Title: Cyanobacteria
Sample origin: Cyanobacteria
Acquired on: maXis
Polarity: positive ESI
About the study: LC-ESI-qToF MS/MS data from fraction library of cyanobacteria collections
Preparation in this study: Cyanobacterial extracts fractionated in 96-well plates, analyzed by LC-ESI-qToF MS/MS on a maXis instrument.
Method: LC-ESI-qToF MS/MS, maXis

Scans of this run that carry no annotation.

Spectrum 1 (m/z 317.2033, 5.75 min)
mz,intensity
131.0835,14
133.0976,10
147.1145,12
215.1745,15
243.2045,12
253.2007,16
271.2054,25
299.1997,13
315.2271,14
317.2065,100

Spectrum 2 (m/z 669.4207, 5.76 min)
mz,intensity
215.0258,10
257.1140,11
317.2097,10
335.2146,17
339.1873,25
350.2118,12
357.2017,100
365.1338,20
366.1397,10
667.3931,10

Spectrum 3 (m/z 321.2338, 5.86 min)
mz,intensity
183.1122,15
203.1426,20
207.0987,100
208.1010,16
263.2370,20
301.2168,29
302.2096,19
303.2287,63
305.2143,18
319.2180,25

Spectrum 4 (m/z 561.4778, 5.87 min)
mz,intensity
135.1123,12
198.9728,10
221.2243,11
229.2065,11
246.1293,11
265.2084,11
279.2362,12
313.2503,10
433.4048,11
561.4845,100

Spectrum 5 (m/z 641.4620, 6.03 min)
mz,intensity
137.0971,7
319.2272,7
325.2277,10
341.2086,8
343.2180,100
344.2214,48
345.2067,7
349.2285,8
606.4495,11
639.4240,14

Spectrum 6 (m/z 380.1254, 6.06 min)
mz,intensity
133.0693,26
156.1361,24
201.0834,24
296.2018,24
319.1924,80
321.2417,94
322.2439,24
337.1995,100
338.2060,49
355.2155,29

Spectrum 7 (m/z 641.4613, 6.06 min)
mz,intensity
106.0361,5
283.2207,6
288.2336,6
331.1938,5
343.2209,100
344.2234,16
345.2256,12
563.1574,5
605.4445,9
639.4082,16

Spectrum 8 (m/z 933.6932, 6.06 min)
mz,intensity
319.1911,78
320.1949,20
337.2027,58
338.2069,19
343.2193,36
355.2106,16
453.4785,10
617.4456,17
635.4526,100
636.4529,29

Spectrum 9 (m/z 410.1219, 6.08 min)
mz,intensity
171.0088,49
222.1115,39
242.0934,77
330.2028,100
331.2056,78
343.2204,99
344.2253,31
351.2127,28
352.2787,33
395.2182,57

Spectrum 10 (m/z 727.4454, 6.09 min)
mz,intensity
180.1174,48
211.1039,43
343.2183,100
344.2262,69
349.2332,47
410.1429,60
420.2382,44
571.1695,51
610.0101,47
679.4271,46

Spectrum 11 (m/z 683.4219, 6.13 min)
mz,intensity
233.9792,12
373.2199,10
375.2123,10
382.2018,10
479.1908,16
568.3268,11
645.3445,10
668.6327,10
680.4948,12
683.4316,100

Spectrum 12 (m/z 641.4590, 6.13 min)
mz,intensity
101.0020,9
189.0917,10
284.0686,10
325.1614,10
330.1440,10
335.1255,17
343.2178,54
344.2211,21
361.2021,12
639.4043,100

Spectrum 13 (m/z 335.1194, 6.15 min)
mz,intensity
205.0812,8
206.0843,4
235.1278,17
236.1299,3
239.0856,2
295.1619,2
317.2169,3
319.2119,3
333.1975,2
335.1241,100

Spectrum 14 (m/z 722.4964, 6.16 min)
mz,intensity
133.0871,21
135.0797,20
147.0771,20
177.1114,20
283.0966,36
330.2017,24
410.1322,36
412.1248,44
513.2972,21
722.5033,100

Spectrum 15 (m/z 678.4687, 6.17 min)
mz,intensity
230.0024,31
283.0973,52
319.2297,33
335.1272,46
339.2515,32
343.2149,38
360.2201,34
617.4256,32
661.4424,42
678.4767,100

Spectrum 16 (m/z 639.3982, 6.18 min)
mz,intensity
82.9330,9
211.0635,9
214.1136,8
301.1320,7
335.1346,8
337.2386,11
351.1778,8
391.1894,7
503.2510,7
639.4049,100

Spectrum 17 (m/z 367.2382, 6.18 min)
mz,intensity
149.0934,22
235.1287,100
236.1337,11
237.1356,10
241.1400,9
319.2250,51
320.2297,13
337.2306,11
365.1347,11
367.2414,21

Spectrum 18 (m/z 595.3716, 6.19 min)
mz,intensity
134.0801,10
211.0607,10
214.1252,11
215.1312,11
241.0936,9
301.1664,13
421.2386,10
537.1205,10
550.3709,10
595.3797,100

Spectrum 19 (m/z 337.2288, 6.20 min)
mz,intensity
121.0603,6
149.0921,46
150.0954,6
177.1223,15
194.1243,14
223.1277,7
263.1591,11
319.2218,12
320.2256,6
337.2331,100

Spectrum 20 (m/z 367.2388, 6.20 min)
mz,intensity
149.0925,15
180.1520,8
195.1293,10
235.1289,100
236.1279,22
319.2217,62
320.2227,11
321.2271,8
337.2282,17
365.1328,9

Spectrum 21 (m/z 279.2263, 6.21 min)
mz,intensity
147.1139,15
149.0234,100
151.1474,19
205.0850,24
239.0981,13
243.0909,16
245.2246,40
263.2368,35
277.2067,24
279.2300,25

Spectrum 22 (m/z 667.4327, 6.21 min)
mz,intensity
211.0638,13
239.0932,70
240.0985,13
257.1052,35
267.1256,24
275.1156,16
335.1878,100
353.1968,58
371.2110,14
439.2404,21

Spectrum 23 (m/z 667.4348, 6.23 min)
mz,intensity
209.0824,15
239.0926,100
257.1029,37
335.1881,92
336.1917,24
353.1972,67
354.2064,19
371.2072,26
439.2285,16
535.3290,25

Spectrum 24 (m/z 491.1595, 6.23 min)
mz,intensity
123.0775,5
132.0354,4
174.0309,5
257.1043,7
275.1233,5
289.2552,5
335.1886,11
449.1785,5
460.4395,5
491.1660,100

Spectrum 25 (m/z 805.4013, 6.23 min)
mz,intensity
337.2337,11
339.2394,3
491.1664,100
492.1679,29
493.1667,5
509.1760,22
510.1786,9
511.1855,3

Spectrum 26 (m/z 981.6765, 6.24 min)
mz,intensity
239.0933,100
257.1042,33
335.1874,70
353.1973,57
359.2145,40
439.2344,23
535.3264,31
667.4426,80
668.4474,34
673.4620,23

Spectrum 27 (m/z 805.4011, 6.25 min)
mz,intensity
337.2332,13
338.2383,3
491.1667,100
492.1696,30
493.1713,5
509.1774,18
510.1794,6

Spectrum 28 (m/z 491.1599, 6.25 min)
mz,intensity
109.0996,6
119.0882,8
239.0958,12
257.1057,12
335.1924,10
353.1913,6
416.2242,5
443.1751,7
475.3835,6
491.1659,100

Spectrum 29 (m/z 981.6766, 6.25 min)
mz,intensity
239.0932,92
257.1037,50
335.1861,62
336.1887,19
353.1971,51
359.2147,33
535.3278,21
667.4437,100
668.4480,30
673.4602,19

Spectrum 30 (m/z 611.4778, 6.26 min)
mz,intensity
223.1298,8
235.1281,10
279.2286,23
280.2328,14
297.2361,9
301.1392,100
302.1407,8
337.2316,68
338.2348,8
611.4855,27
